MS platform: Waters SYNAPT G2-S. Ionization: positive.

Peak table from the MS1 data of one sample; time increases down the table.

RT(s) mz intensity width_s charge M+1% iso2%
334 612.172 5.4e2 1 - - -
335 612.177 4.7e2 2 - - -
335 376.350 4.6e2 3 - - -
336 762.207 6.8e2 12 - - -
336 1057.271 6.6e2 3 - - -
336 612.169 4.9e2 1 - - -
337 388.391 4.8e2 4 - - -
338 402.403 4.2e2 8 - - -
341 422.189 5.1e2 2 - - -
341 687.185 4.7e2 8 - - -
344 1058.282 5.9e2 3 - - -
344 738.220 5.2e2 3 - - -
344 352.207 4.1e2 2 - - -
344 985.258 5.4e2 6 - - -
345 388.390 6.0e2 2 - - -
345 320.112 4.6e2 5 - - -
346 324.146 7.8e2 9 1 31 -
346 280.091 6.4e2 6 - - -
346 124.085 4.7e2 10 - - -
346 612.172 4.3e2 20 - - -
346 335.337 5.8e2 3 - - -
346 1059.273 4.9e2 2 1 37 -
346 327.374 4.1e2 2 - - -
346 768.235 6.3e2 5 1 49 -
346 268.259 6.3e2 3 - - -
346 687.190 5.8e2 12 - - -
346 343.289 5.8e2 6 - - -
346 388.386 4.8e2 31 - - -
346 395.185 4.1e2 7 - - -
346 202.177 5.3e2 18 - - -
346 570.587 4.6e2 3 - - -
347 836.213 5.1e2 2 - - -
347 180.099 4.2e2 4 - - -
347 139.120 4.2e2 5 - - -
347 324.141 7.5e2 6 - - -
347 281.046 5.3e2 15 - - -
349 1057.291 4.6e2 5 - - -
349 837.228 4.2e2 3 - - -
350 762.207 5.9e2 11 - - -
351 268.294 6.3e2 7 - - -
351 516.234 4.9e2 9 - - -
351 460.471 4.6e2 6 - - -
356 279.129 4.4e2 7 - - -
356 910.238 8.5e2 27 1 45 -
356 1058.275 6.5e2 6 1 64 -
356 536.155 4.9e2 1 1 53 -
356 329.099 4.4e2 13 - - -
356 304.079 4.5e2 8 - - -
357 195.118 5.8e2 11 - - -
357 186.055 5.6e2 10 - - -
357 516.531 6.3e2 2 - - -
357 180.099 4.9e2 6 - - -
357 1128.304 7.5e2 2 - - -
357 836.227 5.9e2 8 - - -
357 319.127 5.4e2 10 - - -
359 329.101 6.8e2 3 - - -
359 395.184 5.1e2 20 - - -
359 570.587 4.5e2 7 - - -
360 346.306 5.9e2 4 - - -
360 351.148 5.3e2 7 - - -
360 348.323 6.0e2 3 - - -
361 550.621 5.8e2 4 - - -
361 417.161 5.4e2 20 - - -
362 836.227 6.7e2 11 - - -
362 710.195 5.9e2 21 - - -
364 1132.296 5.0e2 22 1 52 -
364 1128.295 8.2e2 7 - - -
365 762.203 6.4e2 5 - - -
366 984.250 5.8e2 14 - - -
366 596.189 4.1e2 17 - - -
367 256.960 5.3e2 7 - - -
368 551.620 4.3e2 6 - - -
368 319.124 5.1e2 6 - - -
369 836.218 6.6e2 6 - - -
369 351.151 4.8e2 4 - - -
369 769.234 4.2e2 7 - - -
369 139.049 4.2e2 11 - - -
369 1129.285 7.8e2 2 - - -
369 1131.294 7.8e2 3 - - -
369 409.195 6.1e2 4 - - -
370 550.622 5.1e2 3 - - -
370 429.081 4.4e2 8 - - -
370 400.134 4.1e2 2 - - -
371 909.258 5.6e2 4 - - -
372 324.146 7.8e2 5 - - -
372 304.080 5.4e2 6 - - -
372 373.135 5.2e2 15 - - -
373 269.095 5.1e2 21 - - -
374 550.617 8.2e2 20 - - -
374 768.230 6.6e2 3 - - -
374 343.292 4.5e2 4 - - -
374 286.305 4.2e2 8 - - -
374 1055.263 5.7e2 3 - - -
374 359.116 4.8e2 4 - - -
374 911.240 4.1e2 11 - - -
376 766.256 4.6e2 4 - - -
376 335.338 4.3e2 4 - - -
376 1058.284 6.2e2 4 - - -
376 1132.290 5.4e2 18 - - -
376 985.255 4.6e2 11 - - -
377 346.305 5.9e2 18 - - -
377 268.259 4.8e2 1 - - -
377 487.494 8.4e2 4 1 43 -
377 225.156 4.6e2 13 - - -
377 341.175 4.2e2 7 - - -
377 280.091 6.8e2 13 - - -
377 352.209 4.8e2 11 - - -
378 319.126 7.8e2 21 - - -
378 395.182 5.1e2 2 - - -
378 1057.290 4.5e2 2 - - -
379 183.110 5.4e2 11 - - -
379 140.000 6.6e2 11 - - -
379 102.090 4.8e2 7 - - -
382 183.082 4.2e2 11 - - -
383 1130.309 6.2e2 10 - - -
383 611.174 4.6e2 8 - - -
383 550.622 6.4e2 10 - - -
383 181.083 4.7e2 3 - - -
383 124.085 4.2e2 5 - - -
384 516.532 5.6e2 8 - - -
385 485.198 6.0e2 5 - - -
385 281.046 4.3e2 12 - - -
386 1057.286 7.9e2 6 - - -
387 610.174 7.0e2 10 - - -
387 304.080 6.1e2 9 - - -
387 275.090 5.6e2 6 - - -
387 596.191 5.1e2 9 - - -
387 466.221 4.4e2 8 - - -
387 324.150 5.5e2 8 - - -
387 390.160 4.7e2 3 - - -
387 432.175 4.9e2 2 - - -
387 1059.276 4.6e2 4 - - -
387 170.079 4.1e2 12 - - -
387 211.141 5.3e2 8 - - -
388 984.273 4.2e2 3 - - -
389 768.238 5.1e2 24 - - -
390 409.174 4.2e2 5 - - -
390 200.088 4.2e2 11 - - -
390 984.251 6.4e2 5 - - -
390 230.246 5.3e2 2 - - -
390 710.195 7.4e2 2 1 59 -
390 338.158 5.9e2 14 - - -
390 388.388 5.2e2 14 - - -
390 374.336 4.2e2 3 - - -
390 911.245 4.2e2 13 - - -
391 88.075 5.8e2 6 - - -
392 102.090 4.8e2 10 - - -
393 241.268 7.9e2 9 - - -
395 338.140 4.8e2 11 - - -
395 202.177 4.4e2 27 - - -
397 391.145 4.5e2 10 - - -
397 373.131 4.9e2 3 - - -
398 211.140 5.8e2 3 - - -
398 836.214 4.3e2 8 - - -
399 164.126 5.4e2 8 - - -
399 83.085 4.1e2 11 - - -
400 127.073 5.0e2 10 - - -
400 355.062 7.3e2 4 - - -
400 351.149 6.7e2 18 - - -
400 163.073 5.2e2 4 - - -
400 347.129 5.1e2 10 - - -
400 236.088 4.7e2 4 - - -
400 252.120 4.6e2 13 - - -
400 341.177 4.4e2 19 - - -
401 285.330 6.6e2 25 - - -
401 181.083 4.1e2 14 - - -
401 551.624 4.1e2 12 - - -
401 488.197 6.9e2 6 - - -
401 414.162 5.3e2 3 - - -
401 373.137 7.3e2 6 - - -
401 391.144 4.7e2 2 - - -
402 329.099 7.2e2 13 - - -
402 286.305 4.7e2 11 - - -
403 275.100 6.0e2 12 - - -
403 1058.279 7.1e2 7 - - -
403 1054.293 6.2e2 4 - - -
403 343.291 5.8e2 4 - - -
403 304.076 4.7e2 3 - - -
403 243.130 4.4e2 2 - - -
403 409.192 4.4e2 4 - - -
404 762.206 5.7e2 14 - - -
404 335.335 5.0e2 3 - - -
404 242.280 7.1e2 9 - - -
405 550.618 6.1e2 6 - - -
405 388.386 4.4e2 11 - - -
405 227.087 4.4e2 2 - - -
407 275.093 5.6e2 7 - - -
408 422.184 4.9e2 5 - - -
408 281.044 4.7e2 7 - - -
410 312.222 5.6e2 6 - - -
410 140.000 8.4e2 31 - - -
410 303.103 4.9e2 20 - - -
410 208.114 4.1e2 7 - - -
411 550.622 4.5e2 2 - - -
411 228.087 4.5e2 13 - - -
411 271.197 5.8e2 14 - - -
411 1059.270 5.7e2 6 - - -
411 983.244 4.4e2 2 - - -
411 236.088 8.3e2 2 - - -
411 285.329 5.2e2 12 - - -
412 143.116 4.7e2 18 - - -
413 324.139 6.3e2 5 - - -
413 122.079 5.6e2 17 - - -
414 351.147 5.3e2 5 - - -
414 361.137 4.9e2 21 - - -
414 275.089 6.1e2 5 - - -
414 214.249 5.9e2 8 - - -
414 303.087 5.2e2 5 - - -
414 163.040 4.8e2 2 - - -
414 1129.307 4.2e2 7 - - -
414 152.069 7.6e2 13 - - -
414 180.100 7.3e2 38 - - -
414 320.108 4.6e2 3 - - -
415 324.150 8.3e2 2 1 30 -
415 224.089 4.1e2 13 - - -
415 183.081 4.9e2 9 - - -
415 347.128 4.6e2 14 - - -
416 304.079 5.7e2 18 - - -
416 252.118 5.2e2 5 - - -
416 268.261 4.6e2 3 - - -
416 270.140 4.3e2 9 - - -
416 338.138 4.2e2 10 - - -
416 155.086 6.7e2 2 - - -
416 378.160 5.4e2 6 - - -
416 391.144 4.2e2 10 - - -
417 766.254 4.5e2 4 - - -
418 297.139 5.9e2 19 - - -
418 166.083 5.4e2 4 - - -
418 152.104 4.7e2 7 - - -
418 320.110 6.1e2 9 - - -
418 169.095 4.6e2 14 - - -
418 279.128 4.6e2 2 - - -
418 338.157 4.9e2 5 - - -
418 328.117 4.3e2 20 - - -
418 984.256 7.7e2 13 - - -
418 461.199 7.2e2 5 - - -
418 121.038 6.5e2 7 - - -
418 315.148 4.6e2 8 - - -
418 335.335 4.6e2 19 - - -
419 382.264 7.4e2 10 1 40 -
419 432.170 4.9e2 13 - - -
420 186.157 6.1e2 5 - - -
420 324.150 8.2e2 5 - - -
420 208.114 4.9e2 14 - - -
423 375.091 7.0e2 15 - - -
423 466.221 5.7e2 8 - - -
423 360.141 4.3e2 15 - - -
424 202.177 5.1e2 9 - - -
424 194.099 7.2e2 5 - - -
424 836.214 6.8e2 9 - - -
424 280.092 6.1e2 16 - - -
424 252.119 5.8e2 8 - - -
425 766.260 6.8e2 7 - - -
425 409.192 5.8e2 8 1 45 -
425 214.249 7.9e2 21 - - -
425 341.174 5.1e2 6 - - -
425 506.206 4.9e2 16 - - -
426 74.095 6.9e2 6 - - -
426 550.622 6.0e2 6 - - -
426 417.156 5.0e2 4 - - -
426 163.074 4.3e2 8 - - -
426 195.118 7.0e2 12 - - -
427 379.131 6.9e2 4 - - -
427 430.153 6.9e2 16 - - -
427 836.231 5.4e2 5 - - -
428 292.120 4.7e2 14 - - -
428 479.208 6.8e2 8 - - -
428 272.090 6.0e2 10 - - -
428 400.135 5.9e2 8 - - -
428 390.162 5.9e2 10 - - -
428 449.192 5.1e2 13 - - -
428 1058.284 5.0e2 2 - - -
428 610.173 8.4e2 13 - - -
428 319.127 8.4e2 8 1 28 -
428 521.204 6.5e2 2 - - -
428 550.618 6.4e2 18 - - -
428 312.222 5.9e2 6 - - -
428 355.064 5.4e2 15 - - -
428 652.321 4.6e2 4 - - -
428 576.266 4.4e2 6 - - -
429 386.185 8.5e2 8 - - -
429 435.171 8.1e2 11 - - -
429 450.167 6.9e2 15 - - -
429 768.235 6.2e2 5 - - -
429 439.209 5.2e2 13 - - -
429 278.098 4.1e2 4 - - -
430 488.193 5.2e2 4 - - -
430 369.159 6.1e2 5 - - -
430 386.117 5.2e2 15 - - -
430 183.082 4.8e2 8 - - -
430 225.120 4.8e2 8 - - -
430 405.165 4.2e2 4 - - -
430 241.268 6.6e2 11 - - -
430 368.176 5.9e2 8 - - -
430 532.233 4.4e2 16 - - -
430 312.150 4.4e2 6 - - -
430 476.196 4.3e2 4 - - -
431 412.211 8.6e2 4 - - -
431 378.160 8.0e2 9 - - -
431 277.113 6.6e2 3 - - -
431 270.139 5.8e2 6 - - -
431 405.159 5.1e2 11 - - -
431 510.245 5.0e2 8 - - -
431 493.222 4.9e2 5 - - -
431 290.100 4.9e2 15 - - -
431 434.194 6.2e2 10 - - -
431 128.069 5.1e2 4 - - -
431 710.195 4.9e2 5 1 48 -
431 341.179 4.8e2 5 - - -
431 1131.302 4.8e2 4 - - -
431 687.184 4.8e2 16 - - -
431 501.189 4.5e2 4 - - -
431 603.268 4.5e2 6 - - -
431 611.179 4.4e2 4 - - -
431 310.125 4.3e2 3 - - -
431 329.100 8.3e2 3 - - -
431 554.283 7.5e2 5 - - -
431 363.156 6.2e2 3 - - -
431 275.088 6.0e2 3 - - -
431 766.260 4.8e2 5 1 64 -
431 581.285 4.6e2 7 - - -
431 252.117 4.2e2 2 - - -
432 505.229 6.0e2 9 - - -
432 391.147 5.8e2 7 - - -
432 984.263 5.8e2 4 - - -
432 215.172 4.6e2 3 - - -
432 466.220 8.2e2 6 - - -
432 254.118 4.5e2 4 - - -
432 197.125 4.4e2 5 - - -
433 258.277 8.1e2 4 - - -
433 335.337 4.6e2 6 - - -
434 374.336 5.0e2 9 - - -
436 873.251 4.5e2 2 - - -
436 388.387 4.2e2 20 - - -
436 611.171 4.5e2 12 - - -
439 268.294 5.8e2 3 - - -
439 280.091 4.6e2 7 - - -
439 84.080 8.5e2 4 - - -
441 751.232 5.1e2 2 - - -
441 149.024 5.7e2 10 - - -
441 752.226 7.5e2 3 1 24 -
442 761.203 5.3e2 3 - - -
442 909.243 6.0e2 2 - - -
442 268.293 4.9e2 3 - - -
442 529.878 4.3e2 4 - - -
442 752.221 7.6e2 10 - - -
442 516.532 5.5e2 2 - - -
443 832.237 6.2e2 5 - - -
443 1054.271 4.9e2 6 1 98 -
445 240.228 5.2e2 6 - - -
445 352.211 4.9e2 2 - - -
445 980.261 7.7e2 8 - - -
445 907.228 5.2e2 4 - - -
445 1054.280 4.6e2 5 - - -
448 550.617 6.7e2 4 - - -
450 1129.303 4.9e2 2 1 51 -
451 1054.270 4.2e2 4 - - -
451 226.104 4.2e2 1 - - -
451 1055.271 5.5e2 1 - - -
452 242.282 4.3e2 3 - - -
452 154.084 7.7e2 3 - - -
452 395.188 4.8e2 5 - - -
453 271.196 4.4e2 4 - - -
453 1056.285 4.3e2 5 - - -
453 752.222 7.7e2 4 1 22 -
453 761.205 6.6e2 4 - - -
453 1056.275 5.6e2 5 - - -
453 760.215 6.1e2 2 - - -
453 149.023 6.0e2 2 - - -
455 195.118 6.3e2 3 - - -
455 610.176 4.5e2 3 - - -
456 908.232 6.7e2 1 - - -
456 414.162 4.1e2 6 - - -
456 751.233 4.4e2 3 - - -
456 835.217 6.1e2 3 - - -
456 164.126 6.1e2 3 - - -
456 241.268 5.8e2 12 - - -
456 687.192 4.8e2 2 - - -
456 422.187 4.6e2 3 - - -
457 760.195 6.6e2 3 - - -
458 983.260 4.7e2 11 - - -
459 214.249 6.0e2 7 - - -
459 346.305 4.8e2 7 - - -
459 686.194 4.7e2 5 - - -
461 268.297 4.7e2 5 - - -
461 1054.277 5.6e2 5 - - -
461 195.120 4.1e2 3 - - -
463 362.359 6.6e2 6 - - -
463 762.207 4.1e2 12 1 44 -
463 516.234 4.8e2 5 - - -
463 1054.286 5.5e2 4 - - -
463 414.160 5.0e2 3 - - -
463 152.068 4.8e2 5 - - -
463 836.220 4.2e2 7 - - -
464 395.188 5.4e2 3 - - -
464 195.118 5.8e2 5 - - -
465 186.056 4.4e2 9 - - -
465 1056.277 6.7e2 8 - - -
465 761.202 5.2e2 5 - - -
465 408.175 5.9e2 2 - - -
